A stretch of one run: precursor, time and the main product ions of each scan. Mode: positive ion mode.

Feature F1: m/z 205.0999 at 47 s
115.0545 = 14
118.0654 = 14
119.0622 = 9
120.0143 = 9
142.0678 = 8
146.0608 = 28
147.0612 = 16
159.0915 = 19
163.0266 = 9
163.9411 = 18
170.0578 = 14
188.0699 = 100
189.0771 = 13
202.2488 = 9

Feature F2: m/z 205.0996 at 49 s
115.0556 = 14
117.0586 = 6
118.0665 = 13
132.1036 = 8
145.9239 = 9
146.0596 = 20
147.0644 = 12
159.0907 = 15
160.0727 = 6
170.0564 = 6
188.0715 = 100
189.0757 = 17
189.0974 = 7
191.1303 = 7

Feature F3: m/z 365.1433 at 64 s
98.0611 = 63
133.0893 = 67
149.0214 = 63
189.0961 = 63
195.0642 = 63
205.1018 = 100
213.1124 = 63
222.0980 = 70
243.0963 = 63
279.1667 = 70
313.0742 = 73
316.1811 = 67
318.9943 = 67
342.2535 = 73

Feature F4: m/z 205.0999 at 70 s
115.0545 = 21
117.0569 = 9
117.9820 = 6
118.0649 = 22
130.0655 = 13
132.0830 = 7
142.0669 = 14
143.0732 = 25
144.0807 = 15
146.0589 = 33
147.0599 = 10
159.0896 = 9
188.0700 = 100
189.0741 = 15

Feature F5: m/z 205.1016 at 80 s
115.0550 = 8
117.0578 = 5
118.0647 = 9
119.0659 = 4
130.0631 = 7
142.0655 = 4
143.0711 = 4
144.0823 = 7
146.0598 = 26
147.0612 = 3
159.0902 = 9
170.0617 = 6
188.0706 = 100
189.0725 = 15

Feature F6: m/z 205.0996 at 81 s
91.0562 = 4
115.0540 = 10
116.0586 = 6
117.0575 = 8
118.0646 = 16
130.0659 = 6
132.0820 = 6
143.0730 = 5
144.0810 = 5
146.0593 = 25
159.0907 = 7
163.9442 = 4
188.0707 = 100
189.0728 = 10

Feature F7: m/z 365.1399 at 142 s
116.0381 = 7
130.0632 = 7
132.0821 = 8
187.0812 = 7
207.1142 = 13
234.0653 = 9
236.1046 = 7
242.0869 = 8
243.0871 = 7
288.1539 = 9
295.1993 = 9
303.1843 = 8
322.2090 = 9
365.1362 = 100

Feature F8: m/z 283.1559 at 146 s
101.0686 = 24
125.0954 = 28
125.1346 = 20
131.1083 = 20
132.0113 = 20
149.1332 = 20
178.1647 = 26
183.1402 = 20
205.2029 = 20
206.0696 = 20
229.0765 = 20
243.2307 = 28
265.1408 = 100
281.1378 = 96

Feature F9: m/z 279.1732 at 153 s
103.0505 = 15
120.0801 = 100
121.0833 = 28
133.0688 = 8
135.1201 = 11
166.0856 = 24
171.1289 = 9
189.0936 = 7
211.0716 = 10
231.1106 = 9
233.1664 = 8
239.9881 = 8
277.1119 = 7
279.1709 = 19

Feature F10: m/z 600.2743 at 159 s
86.9840 = 10
131.0833 = 15
167.0674 = 13
187.0775 = 12
189.0909 = 14
199.0750 = 16
204.0768 = 17
211.1003 = 9
249.1120 = 100
250.1153 = 30
267.1207 = 38
490.1663 = 10
506.1539 = 9
513.1782 = 11

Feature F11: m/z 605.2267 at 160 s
151.1014 = 8
169.0882 = 9
234.9971 = 10
239.0866 = 9
249.1094 = 14
250.1149 = 9
319.0124 = 8
365.1397 = 8
366.1396 = 8
513.1376 = 9
587.3252 = 27
588.3223 = 13
602.3353 = 9
605.2219 = 100

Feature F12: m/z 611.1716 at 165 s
165.0715 = 9
199.0132 = 8
224.0639 = 7
229.0519 = 11
267.1687 = 12
285.1077 = 8
303.0494 = 100
304.0522 = 28
369.0572 = 8
465.1070 = 16
466.0968 = 14
549.2537 = 9
606.6046 = 8
609.3089 = 34

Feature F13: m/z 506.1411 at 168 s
107.0816 = 40
136.0784 = 43
182.0547 = 32
217.0925 = 35
255.1611 = 33
265.1455 = 60
267.1565 = 100
290.1314 = 33
323.0837 = 36
326.0602 = 33
362.1460 = 33
391.0738 = 33
480.4644 = 33
503.6114 = 35

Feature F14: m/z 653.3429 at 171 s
142.9848 = 5
152.0584 = 8
199.1114 = 6
241.1011 = 5
287.1558 = 6
371.1877 = 5
391.1095 = 6
400.1374 = 6
545.6346 = 5
567.6421 = 7
619.5215 = 5
633.3678 = 5
634.3658 = 5
653.3367 = 100

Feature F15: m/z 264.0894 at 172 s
120.0798 = 27
126.1055 = 12
171.1018 = 24
182.1063 = 100
201.0793 = 14
210.1748 = 11
218.0794 = 38
218.1573 = 16
227.1269 = 55
227.1623 = 14
235.0600 = 19
236.0630 = 14
245.1383 = 31
246.1307 = 13

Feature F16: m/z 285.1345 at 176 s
95.0605 = 7
124.1240 = 8
140.0380 = 7
143.0752 = 8
145.0917 = 7
185.1555 = 7
218.0311 = 8
232.0863 = 8
234.0592 = 7
235.2013 = 8
246.9210 = 7
269.2675 = 7
272.0936 = 7
285.1302 = 100

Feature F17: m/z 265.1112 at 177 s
109.0700 = 30
111.0828 = 33
127.1502 = 36
149.0361 = 35
173.0636 = 42
190.0713 = 46
203.0640 = 42
205.0798 = 43
207.0970 = 54
217.0860 = 32
227.1277 = 100
228.1323 = 44
235.0580 = 62
245.1401 = 58

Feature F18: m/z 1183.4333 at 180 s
190.0665 = 3
206.0883 = 3
218.0955 = 3
219.0983 = 3
265.1064 = 5
365.0386 = 3
440.1485 = 6
441.1559 = 11
545.2008 = 3
600.6932 = 3
602.2005 = 3
603.2045 = 100
604.2087 = 41
605.2165 = 7

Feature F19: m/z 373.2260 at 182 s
109.1024 = 13
119.0868 = 26
121.1002 = 10
133.1006 = 30
135.1161 = 50
155.0542 = 10
175.1486 = 34
176.1519 = 12
185.1146 = 56
193.1580 = 56
211.1686 = 100
212.1720 = 26
243.0313 = 11
283.0837 = 11

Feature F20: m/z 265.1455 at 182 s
95.0856 = 48
121.0993 = 67
172.0273 = 44
175.0812 = 60
181.0154 = 44
189.1290 = 48
193.1641 = 38
207.1477 = 38
209.1203 = 100
217.0844 = 56
227.0604 = 58
249.1458 = 63
263.0829 = 63
263.1257 = 58

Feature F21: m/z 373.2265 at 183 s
107.0857 = 9
109.1002 = 13
110.1043 = 11
119.0857 = 29
133.1019 = 10
135.1161 = 15
137.0947 = 11
151.1478 = 10
175.1493 = 18
187.1059 = 14
193.1569 = 60
194.1545 = 14
211.1685 = 100
212.1703 = 17

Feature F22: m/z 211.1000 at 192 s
105.0337 = 37
106.0364 = 4
107.0549 = 3
109.1010 = 3
115.0571 = 3
123.0491 = 4
149.0594 = 100
150.0631 = 12
151.0657 = 6
152.9865 = 3
173.1267 = 3
177.0517 = 3
179.0984 = 3
186.0845 = 4

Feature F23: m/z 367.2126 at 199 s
119.0839 = 8
123.0377 = 10
126.0563 = 8
219.0332 = 8
251.1244 = 17
265.1368 = 8
301.1660 = 9
308.1618 = 8
319.1613 = 8
329.1442 = 8
341.1695 = 9
365.1345 = 100
365.1934 = 25
367.2089 = 33

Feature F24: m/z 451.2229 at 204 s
111.0464 = 15
155.0692 = 11
173.0811 = 27
217.1072 = 100
218.1130 = 17
261.1333 = 21
279.1203 = 13
285.2722 = 11
323.1629 = 19
345.1512 = 18
389.1818 = 16
433.2036 = 72
434.1852 = 17
434.2126 = 12

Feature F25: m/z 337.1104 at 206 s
91.0561 = 26
93.0648 = 24
171.1340 = 23
194.0798 = 23
221.0771 = 30
227.1192 = 21
294.2300 = 28
299.1883 = 17
300.1422 = 23
311.1882 = 24
317.1825 = 29
321.1642 = 24
335.0316 = 24
335.1817 = 100

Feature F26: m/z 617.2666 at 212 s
121.0620 = 7
201.1250 = 8
226.0263 = 8
272.1230 = 7
311.0934 = 7
317.1120 = 9
351.1863 = 7
425.1578 = 8
505.2055 = 10
520.8036 = 8
548.7270 = 8
580.3164 = 8
598.0266 = 8
617.2578 = 100

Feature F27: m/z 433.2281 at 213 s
107.0485 = 21
108.0536 = 11
145.0666 = 11
147.0806 = 12
187.1141 = 18
189.1297 = 28
213.1264 = 12
307.1697 = 100
308.1734 = 20
349.1805 = 47
350.1856 = 14
361.1780 = 23
379.1882 = 14
433.2231 = 11

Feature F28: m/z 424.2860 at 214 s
95.0527 = 6
110.0707 = 22
120.0862 = 7
127.0112 = 6
137.0845 = 7
156.0807 = 8
185.0797 = 7
197.0435 = 7
200.1056 = 14
275.0959 = 7
323.1266 = 8
325.0594 = 7
351.2087 = 7
424.2807 = 100

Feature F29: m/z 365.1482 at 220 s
120.0927 = 43
123.0807 = 45
135.0807 = 58
149.0505 = 38
191.1466 = 38
195.0976 = 100
196.1013 = 38
211.0639 = 45
217.1439 = 49
227.1395 = 40
237.1014 = 38
273.1734 = 40
291.1483 = 40
345.2299 = 74

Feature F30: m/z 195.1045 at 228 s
104.9343 = 7
105.0332 = 100
106.0375 = 11
123.0441 = 23
124.0504 = 5
135.1164 = 13
136.1248 = 6
143.0751 = 6
147.0307 = 6
175.1468 = 6
176.1424 = 6
177.0908 = 10
187.1002 = 5
193.1005 = 5

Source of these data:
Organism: Homo sapiens
Instrument: maXis
Sample: material: skin swab
Title: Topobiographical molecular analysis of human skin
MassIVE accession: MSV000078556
